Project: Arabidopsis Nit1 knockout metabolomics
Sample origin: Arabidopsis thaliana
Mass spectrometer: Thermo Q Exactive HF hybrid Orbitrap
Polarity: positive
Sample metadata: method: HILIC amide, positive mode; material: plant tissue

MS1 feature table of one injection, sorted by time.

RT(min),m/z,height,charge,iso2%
7.00,164.074,1.4e6,-,-
7.00,391.127,1.2e6,1,-
7.00,188.111,1.1e6,-,-
7.01,88.076,5.7e6,-,-
7.01,146.064,5.0e6,-,-
7.01,130.086,4.1e6,1,12
7.01,245.098,1.3e6,-,-
7.01,273.121,1.3e6,-,-
7.01,113.107,8.6e5,-,-
7.02,282.178,2.8e6,-,-
7.02,126.137,2.7e6,-,-
7.02,291.234,2.1e6,-,-
7.02,128.140,1.3e6,-,-
7.02,164.092,8.5e5,-,-
7.03,474.161,1.0e6,-,-
7.04,74.097,4.3e6,-,-
7.04,217.119,2.2e6,1,-
7.04,222.197,2.2e6,1,-
7.04,261.156,1.9e6,1,-
7.06,208.014,5.1e6,1,15
7.06,118.065,1.4e6,-,-
7.06,171.113,1.2e6,1,-
7.06,291.975,8.7e5,-,-
7.07,441.180,1.3e6,1,-
7.07,242.161,8.4e5,-,-
7.08,202.126,2.4e6,-,-
7.09,290.064,1.3e6,1,8
7.11,146.165,4.4e6,-,-
7.12,332.134,3.7e6,1,3
7.12,392.075,2.9e6,1,6
7.12,207.065,1.7e6,1,-
7.12,194.118,9.8e5,-,-
7.12,321.095,6.9e6,1,6
7.15,88.076,6.3e6,-,-
7.15,74.097,4.2e6,-,-
7.15,230.158,1.4e6,1,-
7.15,323.057,1.0e6,1,-
7.16,129.122,5.9e6,1,-
7.16,208.181,2.2e6,1,-
7.16,307.079,1.5e6,-,-
7.16,118.065,1.4e6,1,-
7.16,342.141,2.7e6,1,-
7.16,380.097,1.6e6,1,7
7.16,180.088,1.2e6,1,-
7.17,252.207,2.3e6,1,-
7.17,396.177,1.1e6,1,-
7.19,74.097,4.1e6,1,-
7.19,146.060,3.2e6,1,-
7.19,325.140,2.3e6,1,-
7.19,793.330,1.1e6,1,11
7.20,323.057,3.0e6,1,9
7.21,576.230,3.7e6,1,-
7.21,597.159,1.1e6,1,-
7.22,146.081,2.5e6,1,-
7.22,381.177,1.1e6,1,-
7.22,100.076,5.9e6,-,-
7.22,386.131,3.7e6,1,7
7.22,224.078,3.4e6,1,9
7.22,256.202,2.0e6,1,-
7.22,335.074,1.9e6,1,-
7.22,303.193,1.9e6,1,-
7.22,542.000,9.6e5,1,29
7.22,504.043,9.3e5,1,18
7.22,483.114,8.5e5,1,-
7.23,88.076,5.9e6,-,-
7.23,74.097,4.2e6,-,-
7.25,328.197,8.2e5,-,-
7.26,217.119,4.9e6,1,-
7.26,282.120,3.6e6,1,-
7.28,70.065,5.1e6,-,-
7.28,74.097,4.3e6,-,-
7.28,522.201,3.0e6,1,-
7.28,578.245,1.8e6,1,-
7.28,393.080,1.2e6,1,-
7.29,118.065,1.4e6,-,-
7.29,84.045,8.8e5,-,-
7.29,158.061,6.5e6,1,4
7.29,118.069,5.1e6,1,-
7.29,271.151,5.1e6,1,8
7.29,133.032,3.0e6,-,-
7.29,104.053,1.0e6,-,-
7.29,225.970,9.5e5,-,-
7.30,439.219,2.4e6,1,-
7.31,305.121,6.7e6,1,-
7.31,255.098,5.2e6,1,-
7.31,123.055,2.3e6,-,-
7.31,279.111,1.6e6,1,-
7.31,300.166,1.1e6,-,-
7.31,267.111,1.0e6,-,-
7.31,201.171,8.4e5,-,-
7.31,578.208,8.2e5,-,-
7.32,74.097,4.5e6,-,-
7.32,101.042,3.8e6,-,-
7.32,250.147,3.7e6,1,-
7.32,288.105,2.8e6,1,-
7.32,203.103,1.0e6,-,-
7.32,116.071,9.8e5,-,-
7.32,221.092,9.3e5,-,-
7.33,88.076,6.1e6,-,-
7.33,260.053,5.4e6,1,-
7.33,146.064,5.0e6,-,-
7.33,422.166,4.6e6,1,-
7.33,146.165,4.0e6,-,-
7.33,443.096,2.0e6,1,-
7.33,490.192,8.4e5,1,-
7.34,225.076,1.7e6,-,-
7.34,409.111,3.9e6,1,3
7.34,432.187,2.3e6,1,-
7.34,207.065,9.8e5,-,-
7.35,263.053,7.4e6,1,6
7.35,244.213,6.3e6,1,-
7.35,309.041,4.9e6,1,9
7.35,293.067,8.3e5,-,-
7.36,119.053,2.5e6,-,-
7.37,247.079,1.3e6,-,-
7.38,197.033,6.6e6,1,6
7.38,181.059,5.2e6,1,-
7.38,141.066,4.3e6,1,-
7.39,88.076,6.1e6,-,-
7.39,219.014,8.6e5,-,-
7.40,146.064,5.0e6,-,-
7.40,492.148,3.9e6,1,7
7.40,380.078,3.5e6,1,10
7.40,284.090,2.6e6,1,8
7.40,375.092,1.9e6,1,-
7.40,476.174,1.7e6,1,-
7.40,413.048,1.2e6,1,13
7.40,268.116,1.2e6,-,-
7.40,234.020,1.1e6,-,-
7.40,364.104,1.1e6,-,-
7.40,160.097,1.0e6,-,-
7.40,118.086,5.7e6,-,-
7.40,212.176,2.7e6,1,-
7.40,244.079,1.9e6,-,-
7.40,85.029,9.2e5,-,-
7.41,253.059,4.3e6,1,6
7.41,180.087,4.0e6,-,-
7.41,215.102,1.5e6,1,-
7.41,237.085,1.3e6,-,-
7.41,127.039,9.8e5,-,-
7.43,350.086,3.9e6,1,6
7.43,249.037,1.1e6,1,-
7.44,359.085,1.6e6,1,-
7.44,553.180,9.8e5,-,-
7.44,131.129,3.0e6,1,-
7.44,175.119,1.9e6,1,-
7.45,146.064,5.1e6,-,-
7.45,145.050,1.4e6,1,-
7.45,200.032,1.0e6,-,-
7.45,184.058,8.2e5,-,-
7.46,100.076,5.7e6,-,-
7.46,201.171,3.8e6,1,-
7.46,198.097,2.4e6,-,-
7.46,337.090,1.6e6,-,-
7.46,205.057,9.4e5,-,-
7.47,214.075,6.0e6,1,5
7.47,252.031,4.3e6,1,8
7.47,274.012,3.6e6,-,-
7.47,236.057,2.0e6,-,-
7.47,289.986,1.4e6,-,-
7.47,397.166,1.2e6,1,-
7.47,72.045,2.1e6,-,-
7.47,134.081,1.0e6,-,-
7.47,258.039,8.9e5,-,-
7.48,314.145,2.0e6,1,-
7.48,286.150,1.8e6,1,-
7.48,263.137,1.1e6,1,-
7.48,230.139,9.7e5,-,-
7.49,349.090,1.0e6,-,-
7.49,184.048,9.5e5,-,-
7.50,233.025,4.8e6,-,-
7.50,147.090,2.1e6,-,-
7.50,527.984,1.3e6,-,-
7.50,512.010,1.1e6,1,-
7.51,553.180,2.8e6,1,8
7.51,537.206,2.2e6,1,3
7.51,277.122,9.9e5,-,-
7.52,452.072,7.1e6,1,10
7.52,240.127,5.5e6,1,4
7.52,353.171,4.5e6,1,-
7.52,328.139,4.3e6,1,-
7.52,219.134,4.2e6,1,-
7.52,490.028,4.0e6,1,18
7.52,158.081,2.4e6,-,-
7.52,142.069,2.3e6,1,-
7.52,245.150,1.7e6,-,-
7.52,474.054,1.7e6,1,10
7.52,497.130,1.7e6,1,11
7.52,410.071,1.6e6,1,18
7.52,314.181,1.4e6,-,-
7.52,394.097,1.3e6,-,-
7.52,315.134,1.3e6,-,-
7.52,196.064,1.1e6,-,-
7.52,204.087,1.1e6,-,-
7.52,342.176,1.1e6,1,-
7.52,560.283,1.0e6,1,-
7.52,96.081,9.8e5,-,-
7.52,515.224,8.4e5,-,-
7.52,98.060,2.2e6,-,-
7.54,146.064,5.4e6,-,-
7.54,399.069,4.0e6,1,-
7.54,242.158,2.9e6,-,-
7.54,102.055,1.3e6,-,-
7.54,133.110,9.7e5,-,-
7.54,378.140,9.6e5,-,-
7.54,89.107,8.9e5,-,-
7.55,182.082,4.7e6,1,-
7.55,160.079,4.3e6,1,-
7.55,146.165,2.4e6,-,-
7.55,299.056,2.2e6,1,12
7.55,203.223,1.7e6,-,-
7.55,391.127,1.4e6,-,-
7.55,249.037,1.1e6,-,-
7.55,383.095,3.0e6,1,-
7.55,324.095,9.7e5,-,-
7.56,291.105,5.7e6,1,-
7.56,375.153,5.6e6,1,-
7.56,70.065,5.5e6,-,-
7.56,217.051,3.2e6,1,-
7.56,236.132,2.8e6,1,-
7.56,257.117,2.2e6,-,-
7.56,184.058,9.4e5,-,-
7.56,321.037,8.9e5,-,-
7.57,329.138,3.0e6,1,-
7.57,211.069,1.5e6,-,-
7.57,258.114,1.4e6,-,-
7.57,100.076,4.8e6,-,-
7.57,497.994,3.0e6,1,17
7.58,64.016,3.0e6,-,-
7.58,90.977,2.9e6,-,-
7.58,114.037,1.1e6,-,-
7.59,70.065,6.0e6,-,-
7.59,362.071,4.7e6,1,-
7.59,162.050,4.2e6,1,-
7.59,226.952,3.6e6,-,-
7.59,550.008,3.1e6,1,11
7.59,158.964,1.6e6,-,-
7.59,324.010,1.3e6,-,-
7.59,348.055,1.0e6,-,-
7.59,382.076,8.6e5,-,-
7.60,64.016,6.1e6,-,-
7.60,177.156,4.1e6,1,-
7.60,319.100,4.0e6,-,-
7.60,221.004,3.5e6,1,-
7.60,274.090,3.3e6,1,-
7.60,462.033,3.0e6,1,-
7.60,468.005,2.7e6,1,14
7.60,178.993,2.5e6,-,-
7.60,195.024,1.5e6,-,-
7.60,446.022,1.4e6,1,-
7.60,225.035,1.3e6,-,-
7.60,218.028,1.3e6,-,-
7.60,174.014,1.1e6,-,-
7.60,242.985,9.7e5,-,-
7.60,200.018,9.6e5,-,-
7.60,184.041,8.4e5,-,-
7.61,236.072,3.5e6,1,-
7.61,114.037,2.1e6,-,-
7.62,138.053,3.4e6,-,-
7.62,461.041,3.2e6,-,-
7.62,381.085,1.6e6,-,-
7.62,182.079,1.4e6,-,-
7.62,128.053,1.0e6,-,-
7.63,182.031,2.3e6,-,-
7.63,342.176,2.0e6,1,-
7.63,192.030,1.6e6,-,-
7.63,205.069,1.5e6,-,-
7.63,441.068,1.1e6,-,-
7.63,366.066,9.2e5,-,-
7.63,132.048,6.6e6,-,-
7.63,347.132,3.9e6,1,-
7.63,344.084,3.4e6,-,-
7.63,276.003,2.8e6,-,-
7.63,170.048,2.6e6,-,-
7.63,154.168,2.2e6,-,-
7.63,286.140,2.2e6,-,-
7.63,118.032,2.1e6,-,-
7.63,168.046,1.7e6,-,-
7.63,130.032,1.3e6,-,-
7.63,693.072,1.3e6,1,-
7.63,317.121,1.2e6,-,-
7.63,216.143,1.1e6,-,-
7.63,190.071,9.6e5,-,-
7.63,87.026,9.5e5,-,-
7.63,424.040,9.4e5,-,-
7.64,86.060,2.2e6,-,-
7.64,130.086,1.7e6,-,-
7.64,423.111,1.5e6,-,-
7.64,189.087,9.4e5,-,-
7.64,553.120,8.3e5,1,-
7.64,225.085,8.2e5,-,-
7.64,414.105,2.7e6,-,-
7.64,188.056,1.0e6,-,-
7.65,211.069,5.0e6,1,-
7.65,445.092,4.3e6,1,-
7.65,213.037,3.7e6,-,-
7.65,275.067,3.3e6,-,-
7.65,87.044,2.3e6,-,-
7.65,148.059,2.1e6,-,-
7.65,217.051,1.4e6,-,-
7.65,347.095,1.4e6,-,-
7.65,272.126,1.1e6,-,-
7.65,349.111,1.1e6,-,-
7.65,158.093,9.4e5,-,-
7.65,324.095,8.3e5,-,-
7.66,100.076,6.6e6,-,-
7.66,316.161,4.6e6,1,-
7.66,243.048,3.3e6,-,-
7.66,210.038,2.1e6,-,-
7.66,315.122,2.0e6,-,-
7.66,294.108,1.7e6,-,-
7.66,80.277,1.5e6,-,-
7.66,240.050,1.5e6,-,-
7.66,257.063,1.4e6,-,-
7.66,299.134,1.4e6,-,-
7.66,240.084,1.3e6,-,-
7.66,488.141,1.3e6,-,-
7.66,409.170,1.3e6,-,-
7.66,225.076,1.2e6,-,-
7.66,132.077,1.2e6,-,-
7.66,346.096,1.1e6,-,-
7.66,131.129,1.1e6,-,-
7.66,244.080,1.1e6,-,-
7.66,319.129,1.0e6,-,-
7.66,368.078,9.9e5,-,-
7.66,298.115,9.0e5,-,-
7.66,80.279,8.9e5,-,-
7.66,137.081,8.9e5,-,-
7.66,332.134,8.5e5,-,-
7.66,92.071,8.1e5,-,-
7.66,218.046,8.1e5,-,-
7.66,198.097,6.1e6,-,-
7.66,444.115,4.3e6,1,-
7.66,257.117,3.1e6,-,-
7.66,229.032,2.4e6,-,-
7.66,180.087,2.3e6,-,-
7.66,218.102,1.9e6,-,-
7.66,101.060,1.6e6,-,-
7.66,66.116,9.6e5,-,-
7.66,145.050,8.2e5,-,-
7.66,85.029,8.2e5,-,-
7.67,74.097,4.9e6,-,-
7.67,175.141,2.9e6,-,-
7.67,259.140,1.3e6,-,-
7.67,219.026,9.0e5,-,-
7.67,383.116,8.6e5,-,-
7.68,154.156,2.2e6,-,-
7.68,68.130,1.0e6,-,-
7.68,227.139,6.6e6,1,-
7.68,263.074,2.8e6,-,-
7.69,302.135,1.8e6,1,-
7.69,187.037,1.2e6,-,-
7.70,491.164,6.9e6,1,-
7.70,514.240,9.0e5,-,-
7.70,335.161,8.4e5,-,-
7.70,337.090,7.2e6,1,6
7.70,124.040,3.9e6,-,-
7.70,430.175,3.1e6,1,-
7.70,305.142,2.8e6,1,-
7.70,217.090,2.7e6,-,-
7.70,300.166,2.7e6,-,-
7.70,507.138,2.5e6,1,-
7.70,272.134,2.4e6,-,-
7.70,261.116,2.4e6,-,-
7.70,255.108,1.6e6,-,-
7.70,210.097,1.5e6,-,-
7.70,391.123,1.4e6,-,-
7.70,191.103,1.2e6,-,-
7.70,190.108,1.0e6,-,-
7.70,315.099,1.0e6,-,-
7.70,143.082,9.9e5,-,-
7.70,285.040,9.5e5,-,-
7.70,344.192,9.3e5,1,-
7.70,475.191,8.4e5,-,-
7.71,228.108,7.0e6,1,-
7.71,294.155,4.2e6,1,-
7.71,175.108,3.1e6,1,-
7.71,228.171,1.8e6,1,-
7.71,399.188,1.3e6,1,-
7.71,352.224,1.2e6,1,-
7.71,131.129,1.1e6,-,-
7.71,193.071,1.1e6,-,-
7.72,219.134,9.5e5,-,-
7.72,74.097,4.1e6,-,-
7.72,146.081,3.6e6,1,-
7.72,333.116,3.3e6,1,-
7.72,349.090,2.1e6,1,-
7.72,118.065,1.8e6,-,-
7.72,213.124,1.5e6,1,-
7.72,191.122,1.1e6,-,-
7.73,286.033,3.9e6,1,-
7.73,270.059,3.1e6,-,-
7.73,194.103,2.8e6,-,-
7.73,328.161,2.1e6,1,-
7.73,293.135,1.9e6,-,-
7.73,144.066,1.6e6,-,-
7.73,248.077,8.7e5,-,-
7.74,512.207,2.0e6,-,-
7.74,141.066,1.5e6,-,-
7.74,242.103,1.3e6,1,-
